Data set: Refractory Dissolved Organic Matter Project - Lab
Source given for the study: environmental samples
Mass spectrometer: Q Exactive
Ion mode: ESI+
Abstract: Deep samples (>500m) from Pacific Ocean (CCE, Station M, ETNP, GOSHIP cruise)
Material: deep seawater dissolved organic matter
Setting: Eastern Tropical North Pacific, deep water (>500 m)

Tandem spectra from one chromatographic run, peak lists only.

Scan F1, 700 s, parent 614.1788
strong (>30%): 91.0569 239.0941 241.0912 301.0582 357.0668 358.0681 359.0654
medium (5-30%): 93.0537 114.0723 167.0551 169.0517 221.0838 240.0951 243.0894 270.9754 285.0086 287.0075 288.9855 299.0607 300.0619 302.0584 303.0550 305.0180 355.0695 356.0689 375.0766 377.0764 422.9884

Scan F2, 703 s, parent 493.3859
strong (>30%): 493.3867
medium (5-30%): 210.1841 356.3575 433.3659
weak (<5%): 51.0497 77.0782 79.0999 84.9436 88.1173 140.0696 204.2261 235.9464 260.7419 322.7719 348.0096 424.6969

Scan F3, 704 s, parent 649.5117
strong (>30%): 291.2033 307.1983 335.2294 447.3547 475.3496 491.3797
medium (5-30%): 220.1657 222.1450 236.1602 249.1931 250.1776 264.1922 266.1715 321.2141 347.2649 349.2461 363.2596 377.2774 391.2925 405.3076 419.3244 431.3574 433.3421 459.3545 461.3737 463.3881 507.3766 603.5074

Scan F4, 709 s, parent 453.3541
strong (>30%): 453.3543
medium (5-30%): 283.2234 385.1774
weak (<5%): 79.0330 80.9482 84.1068 85.9316 89.0257 163.8303 169.0830 200.9367 210.1858 236.7861 271.0032 320.9457 337.1387 358.0468 360.3260

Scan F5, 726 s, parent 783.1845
strong (>30%): 783.1833
weak (<5%): 53.0082 87.0192 99.9804 251.0697 268.0557 323.3046 325.0863 359.2999 673.8793

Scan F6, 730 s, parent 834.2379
strong (>30%): 167.0550 225.0421 239.0943 299.0607 300.0612 301.0585 355.0690 356.0693 357.0668 359.0272 361.0257
medium (5-30%): 91.0569 149.0447 169.0512 221.0842 240.0945 241.0910 285.0081 303.0198 344.9751 346.9737 360.0281 373.0796 374.0798 375.0768 415.0345 417.0315 420.9902

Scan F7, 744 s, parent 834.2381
strong (>30%): 91.0568 167.0549 239.0941 299.0608 300.0618 301.0586 355.0687 356.0692 357.0671 359.0269
medium (5-30%): 114.0730 149.0442 221.0825 225.0425 240.0942 241.0908 268.9773 281.0507 285.0088 303.0192 344.9729 360.0288 361.0254 373.0803 375.0772 417.0350 418.9941 420.9947

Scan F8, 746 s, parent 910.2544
strong (>30%): 91.0568 167.0548 225.0421 239.0945 240.0954 241.0908 299.0606 300.0603 301.0580 355.0694 356.0701 357.0672 359.0262 360.0263 361.0253
medium (5-30%): 114.0728 149.0442 168.0556 169.0511 226.0431 227.0403 242.0923 285.0096 358.0686 359.0638 362.0248 363.0260 431.0867

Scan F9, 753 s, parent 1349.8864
strong (>30%): 685.4341 686.4361 687.4394
medium (5-30%): 61.0761 586.5592 877.0929 1184.5312
weak (<5%): 67.9058 199.0336 221.0446 242.2230 477.1368 535.6416 808.0521 837.2222

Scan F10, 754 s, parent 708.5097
strong (>30%): 495.2638 551.3259
medium (5-30%): 55.0293 439.2003 607.3874
weak (<5%): 50.0405 207.8241 214.1631 227.1996 274.1013 296.8545 522.9687 559.4412 604.4764 674.2613 684.3776

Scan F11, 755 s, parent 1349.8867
strong (>30%): 685.4322 686.4362 687.4387
weak (<5%): 96.0565 152.0234 186.1398 325.2411 453.1317 570.4205 635.0538 726.9584 798.6600 822.6525 952.9320 959.9731 1060.0099 1214.7585 1323.7538

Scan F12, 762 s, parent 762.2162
strong (>30%): 91.0567 167.0546 169.0516 239.0938 241.0911 299.0604 300.0611 301.0580 302.0591 359.0276 360.0276 361.0247
medium (5-30%): 114.0727 149.0444 151.0402 168.0544 225.0420 226.0430 227.0383 240.0941 303.0586 344.9724 346.9716 357.0666 362.0243 363.0228 417.0329 419.0346

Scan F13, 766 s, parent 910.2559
strong (>30%): 91.0567 167.0549 225.0429 239.0944 240.0942 241.0925 299.0610 300.0624 301.0576 357.0678 359.0278 360.0283 361.0249 362.0270
medium (5-30%): 149.0436 168.0553 169.0513 221.0835 227.0393 270.9746 287.0057 302.0598 355.0703 356.0681 358.0697 359.0659 363.0239 417.0381

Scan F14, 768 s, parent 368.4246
strong (>30%): 368.4239
weak (<5%): 95.9380 353.2292

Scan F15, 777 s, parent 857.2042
strong (>30%): 857.2025
weak (<5%): 55.0049 59.0702 60.0769 68.8901 71.9170 120.9920 145.1038 162.8954 175.0566 197.1811 212.0061 220.8421 368.4042 580.0267 695.4716 804.0690

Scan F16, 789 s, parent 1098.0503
strong (>30%): 559.5129 560.5186 561.5203
medium (5-30%): 64.9844 74.8765 92.8819 105.1357 125.9162 234.8451 249.2832 413.9235 490.1319 848.9354 883.8182

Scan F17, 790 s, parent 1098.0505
strong (>30%): 559.5177 560.5192 561.5206
medium (5-30%): 57.9258 57.9625 87.0900 90.8937 104.1287 116.9874 124.9412 135.9265 156.9530 175.9251 184.9276 311.2795 314.2684 374.0161 477.7899 549.8990 591.4325 714.7671 766.4196 853.1209 920.5964

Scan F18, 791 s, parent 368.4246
strong (>30%): 368.4240
weak (<5%): 339.2144 353.2292

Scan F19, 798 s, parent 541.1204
strong (>30%): 541.1188
medium (5-30%): 256.2629
weak (<5%): 63.0946 71.0092 90.0072 95.0743 113.8855 138.1545 194.2277 228.0298 249.9512 262.2662 268.3342 283.2844 284.2877 311.2933 337.1384 341.8363 369.7718 526.1076

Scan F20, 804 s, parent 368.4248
strong (>30%): 368.4240
medium (5-30%): 368.2483 368.3327
weak (<5%): 368.0635 368.1475

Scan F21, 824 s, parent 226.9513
strong (>30%): 90.9762
weak (<5%): 158.9642

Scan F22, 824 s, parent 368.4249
strong (>30%): 368.4241
weak (<5%): 342.9702

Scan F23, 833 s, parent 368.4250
strong (>30%): 368.4242
medium (5-30%): 368.2485 368.3333
weak (<5%): 368.0580 368.1414 368.3930

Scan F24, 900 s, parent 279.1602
strong (>30%): 149.0229
medium (5-30%): 50.9035 56.8995 56.9816 71.9871 76.8824 85.9095 92.0441 108.0608 109.0634 130.9639 145.1006 199.7650 219.1373 222.8007 223.0953 233.1528 247.1635 261.1114 265.2690 279.1594

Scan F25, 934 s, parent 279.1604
strong (>30%): 149.0224 167.0340 233.1165
medium (5-30%): 147.8726 156.0104 173.1337 192.8536 208.7678 219.1014 254.2681 279.1604

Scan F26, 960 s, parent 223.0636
strong (>30%): 223.0618
medium (5-30%): 54.0640 57.9027 80.1014 94.8968 109.1002 125.8775 152.8490 163.0752 177.0900 184.9598 205.0839 207.0319
